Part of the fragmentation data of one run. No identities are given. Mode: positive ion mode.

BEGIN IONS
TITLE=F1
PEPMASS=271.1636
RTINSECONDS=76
84.080 123
86.095 63
90.054 74
101.043 74
107.037 76
118.068 76
122.074 101
132.100 101
137.026 71
150.088 82
161.062 93
163.037 93
163.109 76
167.065 93
172.091 65
173.014 106
191.136 87
193.075 65
195.102 63
196.158 82
197.129 98
204.103 82
206.199 63
209.126 68
211.117 87
224.176 96
226.073 68
227.095 74
234.013 134
252.121 136
253.155 134
254.016 65
254.047 65
258.923 76
259.089 87
271.165 999
END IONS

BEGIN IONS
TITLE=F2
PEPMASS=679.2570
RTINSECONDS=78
155.062 34
163.078 35
166.097 32
188.110 38
221.090 31
258.134 40
320.136 35
337.105 722
338.104 56
365.076 50
365.135 999
366.141 217
367.145 35
378.909 36
427.120 36
548.220 39
677.338 31
END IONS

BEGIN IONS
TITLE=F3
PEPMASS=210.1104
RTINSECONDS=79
93.059 57
96.042 64
105.033 503
107.048 34
112.087 41
125.097 45
126.058 48
130.976 45
131.068 36
131.977 41
134.097 33
138.092 46
144.977 38
147.090 60
149.014 45
149.059 999
150.063 52
151.077 60
152.068 33
156.106 43
161.052 36
163.127 43
168.958 34
177.051 64
180.927 34
181.151 38
186.061 57
187.066 59
188.112 48
189.955 55
193.085 45
196.055 50
210.114 455
END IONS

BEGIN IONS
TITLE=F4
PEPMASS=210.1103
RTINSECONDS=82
81.029 105
81.908 47
84.080 144
87.038 94
91.056 47
96.043 141
105.034 330
122.059 44
125.058 52
136.074 73
139.074 97
149.058 999
149.097 44
150.063 78
153.040 44
154.062 112
161.010 92
164.069 71
165.061 47
168.088 73
169.080 47
174.096 42
175.141 50
184.932 44
188.049 55
189.032 68
193.083 165
194.101 92
196.056 118
208.023 78
210.112 860
END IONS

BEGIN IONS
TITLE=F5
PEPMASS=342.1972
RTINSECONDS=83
84.078 55
86.087 63
92.009 35
105.033 285
106.036 67
133.049 31
163.075 999
164.076 101
179.037 32
185.073 35
200.130 45
207.157 39
228.101 37
265.050 37
323.962 42
324.160 57
327.128 36
340.141 36
END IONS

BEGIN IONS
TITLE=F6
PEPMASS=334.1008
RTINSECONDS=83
105.032 62
149.059 999
150.062 115
243.079 55
286.117 45
332.122 69
END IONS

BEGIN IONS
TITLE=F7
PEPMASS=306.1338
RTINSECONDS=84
84.078 101
86.094 91
101.111 95
105.032 215
108.051 101
110.071 88
114.059 131
118.046 101
128.061 121
136.074 75
136.934 82
139.037 75
144.082 114
150.152 101
154.089 147
159.065 82
163.074 91
164.081 82
175.119 91
177.120 104
188.067 271
191.099 111
197.009 85
216.165 95
224.035 98
229.074 101
230.090 157
238.033 170
244.073 111
251.149 95
262.072 78
265.903 121
279.038 88
287.117 98
304.220 95
306.135 999
END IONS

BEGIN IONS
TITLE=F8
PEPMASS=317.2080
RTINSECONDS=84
84.082 34
105.033 162
106.033 39
116.072 53
129.060 35
149.059 999
150.062 288
172.134 110
317.207 137
END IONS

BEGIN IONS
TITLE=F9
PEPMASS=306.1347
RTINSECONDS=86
101.065 55
117.055 69
120.082 71
122.024 64
125.065 75
131.087 51
132.103 71
139.110 55
154.987 60
172.076 73
173.062 55
182.061 62
187.928 62
188.050 97
188.070 126
189.069 73
195.098 91
200.188 113
206.082 254
213.078 55
215.119 71
216.121 62
218.080 66
224.077 66
229.095 53
236.063 53
236.177 82
242.123 53
243.153 69
264.143 66
267.002 55
272.035 117
281.116 53
288.095 69
297.167 62
306.133 999
END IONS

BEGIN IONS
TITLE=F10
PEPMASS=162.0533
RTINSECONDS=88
84.079 103
105.035 495
117.981 153
134.100 126
135.045 130
138.045 108
144.059 99
145.045 117
148.056 122
162.056 999
END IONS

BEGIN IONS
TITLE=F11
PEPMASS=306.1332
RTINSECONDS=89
87.041 48
101.060 100
113.963 54
118.090 54
120.081 44
132.083 43
144.081 44
148.091 60
149.010 53
157.079 43
180.074 44
182.085 46
183.080 61
187.039 66
188.069 107
200.164 44
205.098 80
206.079 54
208.084 46
226.060 43
233.100 49
242.092 56
245.089 53
251.107 66
258.109 66
262.119 44
263.045 77
268.120 44
270.056 51
274.093 56
275.108 54
290.082 58
290.103 61
304.127 117
304.165 49
306.133 999
END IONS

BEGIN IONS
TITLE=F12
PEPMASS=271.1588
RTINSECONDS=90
82.058 476
84.956 354
100.076 384
105.002 692
105.028 384
108.048 384
112.074 369
116.070 338
122.095 507
126.089 846
136.074 400
146.132 446
151.046 430
159.182 769
170.081 384
181.094 323
185.098 384
197.009 430
206.035 338
209.144 476
209.189 338
210.121 661
213.063 323
217.082 430
223.118 323
223.148 400
224.072 323
224.098 999
230.163 369
248.154 369
251.127 354
252.118 384
254.119 323
257.066 338
260.205 461
262.105 554
END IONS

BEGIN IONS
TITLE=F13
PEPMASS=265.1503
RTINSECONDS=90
86.098 58
87.097 52
101.058 54
103.054 43
104.048 50
110.057 50
118.087 136
120.052 56
120.080 999
121.080 145
123.046 64
129.104 52
136.072 56
145.099 45
147.078 56
155.064 56
157.095 54
179.144 41
197.128 76
205.093 39
215.097 43
216.128 45
219.149 54
225.910 62
228.136 93
232.099 58
233.032 41
238.102 58
239.134 41
241.164 56
247.121 74
256.050 52
263.140 39
265.153 351
END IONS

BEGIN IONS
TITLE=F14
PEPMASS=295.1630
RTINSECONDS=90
100.074 42
103.029 45
106.033 37
116.068 32
119.049 61
120.079 119
128.081 38
130.091 52
132.098 175
136.076 999
137.070 33
155.088 32
165.052 38
166.048 36
166.089 41
173.102 35
176.071 35
192.997 33
193.060 41
194.106 37
195.115 114
205.097 42
207.108 41
209.105 47
222.105 35
233.982 41
235.145 36
247.108 44
250.100 37
252.042 33
252.184 49
266.019 42
270.080 37
286.141 40
290.055 41
295.163 524
END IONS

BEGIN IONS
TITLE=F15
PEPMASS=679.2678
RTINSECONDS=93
153.880 41
174.103 32
184.059 53
190.014 43
192.887 32
228.117 34
240.114 31
241.134 34
265.150 48
292.086 35
334.209 34
337.107 590
338.101 194
348.914 31
352.005 31
364.219 36
365.135 999
366.139 300
391.144 32
403.176 46
405.217 31
561.008 36
650.312 32
651.952 35
676.321 31
END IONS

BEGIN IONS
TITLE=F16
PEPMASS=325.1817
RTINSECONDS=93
117.076 180
126.051 241
127.085 208
136.022 174
136.050 185
140.041 180
164.095 191
178.098 157
178.133 196
181.980 174
195.121 191
196.093 157
207.116 999
219.107 191
229.029 185
232.028 320
234.046 365
235.102 163
237.028 219
261.033 185
262.160 163
277.164 168
277.996 208
279.993 196
291.121 196
300.062 157
305.121 196
307.170 325
308.022 258
308.060 163
309.013 180
309.166 163
317.081 180
322.130 168
323.164 180
323.654 219
END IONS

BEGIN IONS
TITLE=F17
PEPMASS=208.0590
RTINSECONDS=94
86.093 77
96.041 47
133.009 42
134.058 34
144.047 52
149.051 36
149.144 38
162.054 999
163.055 84
168.044 35
180.064 48
182.040 41
190.051 157
190.124 83
191.052 64
197.063 38
205.033 32
208.062 198
END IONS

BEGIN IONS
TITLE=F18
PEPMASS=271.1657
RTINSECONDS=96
112.090 41
116.030 38
121.056 28
123.043 34
123.111 24
136.076 90
138.051 27
139.036 26
149.015 24
150.049 49
151.078 37
157.101 51
159.070 28
168.109 25
170.056 24
180.137 27
181.133 23
186.997 30
201.064 26
210.982 25
211.140 36
223.144 34
226.101 32
227.078 31
228.164 24
237.077 25
238.165 25
240.052 33
240.081 28
240.937 38
247.080 25
249.048 25
254.105 27
254.143 27
255.149 24
271.166 999
END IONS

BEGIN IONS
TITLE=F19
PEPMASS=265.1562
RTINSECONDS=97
86.093 40
118.085 68
120.080 999
121.084 100
193.117 35
205.100 44
220.132 37
243.077 35
248.133 42
263.099 32
265.154 225
END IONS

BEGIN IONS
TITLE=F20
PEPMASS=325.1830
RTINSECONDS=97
84.081 341
95.050 487
132.044 317
140.072 365
142.090 329
146.079 353
148.058 378
151.091 451
151.136 317
161.107 341
165.084 438
173.105 378
175.099 329
177.102 402
185.159 438
189.102 487
203.037 353
207.110 999
208.083 341
208.110 707
211.141 487
226.129 353
259.060 402
260.087 292
261.102 317
265.141 329
265.202 365
275.997 292
279.075 317
287.171 341
288.140 353
290.045 305
290.131 292
303.188 305
308.014 463
323.168 853
END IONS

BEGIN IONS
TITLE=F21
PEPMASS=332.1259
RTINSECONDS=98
105.033 58
149.059 999
150.062 73
243.073 145
286.114 36
297.089 40
315.095 51
332.123 114
END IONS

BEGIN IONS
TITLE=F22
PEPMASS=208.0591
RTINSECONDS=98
116.050 34
133.079 38
134.058 81
138.098 32
144.044 101
162.054 999
163.060 59
163.122 34
187.144 33
190.051 122
208.059 157
END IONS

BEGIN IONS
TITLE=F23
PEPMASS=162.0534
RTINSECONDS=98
84.078 52
100.110 52
100.988 59
105.032 199
115.074 106
116.050 42
120.984 71
125.059 236
134.063 86
135.064 49
143.067 120
144.044 113
145.016 47
162.053 999
END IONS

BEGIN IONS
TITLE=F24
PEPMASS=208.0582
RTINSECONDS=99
116.047 78
144.043 92
162.053 999
163.057 40
164.071 42
190.049 328
190.109 31
191.063 35
208.059 128
END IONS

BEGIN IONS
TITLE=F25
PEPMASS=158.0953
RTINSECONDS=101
96.971 31
97.007 31
111.078 58
114.971 37
115.079 31
117.054 52
117.074 59
125.000 42
130.067 47
143.072 270
144.075 29
158.095 999
END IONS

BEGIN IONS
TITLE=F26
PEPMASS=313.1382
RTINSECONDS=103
86.095 58
103.040 32
105.034 67
149.059 999
150.057 42
193.097 41
208.100 48
218.081 44
236.091 104
237.092 32
250.108 32
253.014 34
253.115 129
260.091 108
278.101 87
296.106 36
311.167 53
313.137 38
END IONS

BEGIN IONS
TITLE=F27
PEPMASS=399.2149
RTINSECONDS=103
86.093 45
109.076 51
136.079 48
150.096 46
154.090 57
163.059 53
183.078 51
185.087 46
187.110 97
189.092 57
191.133 51
215.021 60
219.116 51
221.120 46
223.120 119
241.119 49
260.129 48
269.059 51
270.132 53
293.150 53
296.227 49
299.163 93
299.275 48
306.115 48
316.686 46
319.067 67
319.125 76
373.689 74
379.208 59
381.206 46
383.154 53
384.171 60
397.149 48
397.185 70
397.210 53
399.214 999
END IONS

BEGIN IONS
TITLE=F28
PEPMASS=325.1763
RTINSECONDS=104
101.058 38
118.062 30
120.076 32
127.034 26
130.064 32
130.083 26
136.063 39
148.059 34
161.109 37
162.090 25
163.087 34
172.109 33
177.078 26
187.044 26
188.068 39
189.102 74
206.117 26
207.081 26
207.111 422
208.115 160
210.115 25
216.029 25
220.120 91
221.127 44
225.126 88
226.125 24
242.184 24
249.149 25
267.089 24
280.166 87
289.094 30
306.182 100
323.150 37
323.179 42
323.204 46
325.177 999
END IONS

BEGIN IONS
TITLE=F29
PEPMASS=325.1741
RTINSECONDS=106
101.060 36
110.070 16
116.073 26
120.081 13
127.034 16
130.087 18
136.080 14
138.061 15
145.079 19
158.097 12
162.061 12
189.105 33
200.139 13
207.111 379
208.117 32
209.117 29
210.118 16
215.064 14
220.116 30
225.124 21
226.128 12
236.121 17
238.122 13
252.137 20
254.156 17
280.163 70
281.167 13
282.160 16
289.162 14
305.118 12
305.149 13
306.185 16
308.160 18
317.149 14
323.155 14
325.176 999
END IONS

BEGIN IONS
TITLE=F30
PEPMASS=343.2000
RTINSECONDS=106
83.062 45
86.095 93
98.099 49
101.062 51
105.034 297
116.046 71
116.072 147
120.075 78
123.055 55
125.071 45
146.090 48
154.897 49
163.074 976
164.043 47
164.080 70
167.077 51
171.110 47
175.089 56
182.065 62
186.120 93
187.082 58
199.178 45
200.069 66
200.140 158
201.090 64
205.093 167
210.111 78
214.117 51
229.111 48
241.114 122
311.157 63
331.751 56
341.112 47
341.171 835
341.228 45
343.195 999
END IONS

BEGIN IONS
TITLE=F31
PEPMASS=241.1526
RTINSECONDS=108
87.102 68
123.051 128
129.066 79
130.074 63
130.088 117
132.104 93
134.019 60
136.076 73
151.085 71
159.093 90
163.093 65
164.074 93
166.120 68
170.111 71
178.090 73
178.139 73
180.049 71
180.121 93
187.057 73
187.120 65
194.083 73
195.090 87
196.097 270
196.131 82
197.100 63
199.004 71
201.101 65
206.078 79
208.096 84
219.046 76
222.070 68
223.106 999
224.092 218
227.087 63
228.057 79
241.151 784
END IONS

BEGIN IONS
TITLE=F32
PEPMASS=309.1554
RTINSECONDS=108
84.042 252
85.064 252
86.094 397
120.075 374
126.056 336
127.071 381
129.050 366
130.065 389
134.084 305
146.054 259
147.115 259
158.166 259
174.093 458
175.119 473
181.051 740
183.039 244
189.047 526
189.079 252
199.116 259
204.115 259
211.105 420
225.077 778
234.137 320
244.168 351
245.064 259
248.057 274
249.091 374
268.166 259
275.088 999
282.008 244
283.037 305
283.063 252
287.088 290
290.118 511
292.116 648
307.164 617
END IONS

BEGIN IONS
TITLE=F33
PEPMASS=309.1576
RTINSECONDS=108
86.096 132
103.058 88
129.025 52
131.048 54
135.079 54
146.028 173
153.075 52
160.050 77
169.077 54
171.129 60
173.053 247
181.045 82
181.101 62
191.139 54
193.096 64
196.979 54
211.099 60
214.118 69
216.146 56
225.077 204
226.154 59
231.066 80
231.090 60
240.060 52
247.146 85
249.048 69
251.063 77
275.094 213
276.098 111
281.998 57
291.133 82
292.118 128
293.162 54
294.130 64
307.162 123
309.154 999
END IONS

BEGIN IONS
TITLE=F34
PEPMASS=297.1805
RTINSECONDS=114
86.095 23
107.050 26
116.074 26
133.076 61
136.074 76
139.005 28
147.114 21
159.108 22
177.101 29
178.146 21
179.119 26
195.112 157
197.126 96
246.118 24
249.159 28
260.811 20
267.024 18
279.087 20
295.106 21
295.165 583
297.181 999
END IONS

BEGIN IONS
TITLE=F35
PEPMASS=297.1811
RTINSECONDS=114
83.045 15
86.097 16
87.041 12
97.074 22
101.964 12
120.080 67
121.063 12
125.109 20
130.061 23
133.079 20
136.074 45
137.067 14
141.033 15
150.093 21
151.119 19
154.102 15
154.124 12
156.107 13
157.043 14
157.136 15
188.929 14
191.071 12
193.060 17
195.052 12
195.113 64
197.129 112
198.129 22
201.136 15
203.120 13
237.115 15
262.106 18
273.144 14
280.177 15
284.686 14
295.166 139
297.180 999
END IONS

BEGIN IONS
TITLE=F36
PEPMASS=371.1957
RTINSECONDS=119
116.067 59
132.081 89
150.055 52
153.016 111
160.075 533
162.098 46
183.149 68
211.045 52
212.127 244
215.139 306
221.090 58
222.988 47
223.059 555
224.068 68
224.135 49
239.079 59
254.125 47
267.066 157
287.054 131
295.053 109
300.054 45
307.127 45
310.140 49
312.062 115
313.073 157
324.150 81
328.161 52
331.058 49
331.260 50
340.151 54
342.190 52
352.139 50
352.206 57
354.207 45
369.212 145
371.197 999
END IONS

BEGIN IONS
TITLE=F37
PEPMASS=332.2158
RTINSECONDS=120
84.079 41
86.094 86
105.036 32
128.108 32
149.059 999
150.065 108
173.126 108
175.085 32
187.148 36
201.122 138
215.139 112
330.230 34
332.220 62
END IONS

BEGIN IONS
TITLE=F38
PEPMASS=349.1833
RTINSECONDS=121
86.095 66
116.071 45
119.061 43
120.080 54
131.056 42
136.075 38
143.115 57
147.115 36
149.061 45
153.052 61
154.058 30
156.079 53
157.097 32
159.069 36
170.079 31
173.128 52
175.084 34
176.991 31
182.083 48
185.081 75
187.148 38
199.152 34
200.069 31
209.130 40
222.079 32
231.110 62
239.083 41
243.107 34
251.065 45
252.111 34
301.122 34
311.113 52
331.112 42
332.131 31
347.131 61
349.183 999
END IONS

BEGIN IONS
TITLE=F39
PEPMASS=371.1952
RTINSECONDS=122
84.079 39
86.094 35
117.056 29
153.018 107
157.094 28
160.074 474
161.076 63
163.056 38
171.073 34
180.101 80
192.782 28
208.093 42
212.129 61
213.095 29
213.130 45
215.138 120
221.078 40
222.110 31
223.061 334
226.106 31
232.095 36
267.066 83
287.055 261
289.073 46
295.059 54
307.169 35
310.140 31
312.056 50
313.069 83
326.234 30
341.174 44
342.168 50
354.167 32
369.149 29
369.209 57
371.197 999
END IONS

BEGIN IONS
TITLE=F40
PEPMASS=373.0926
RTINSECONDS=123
86.095 83
116.067 41
136.087 46
153.017 193
160.075 450
162.092 38
171.114 53
177.056 39
184.072 41
205.045 57
212.127 70
216.129 53
221.081 78
222.113 51
223.059 999
224.060 90
229.060 38
254.129 41
259.144 38
267.064 203
287.054 340
288.057 116
295.058 209
298.040 60
310.140 57
312.014 41
312.061 235
313.069 352
314.079 85
328.182 38
331.082 101
341.176 48
364.126 39
371.120 44
371.195 784
373.094 63
END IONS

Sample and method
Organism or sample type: Homo sapiens
Acquired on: maXis
Material: feces
Data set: Danone fermentation study
MassIVE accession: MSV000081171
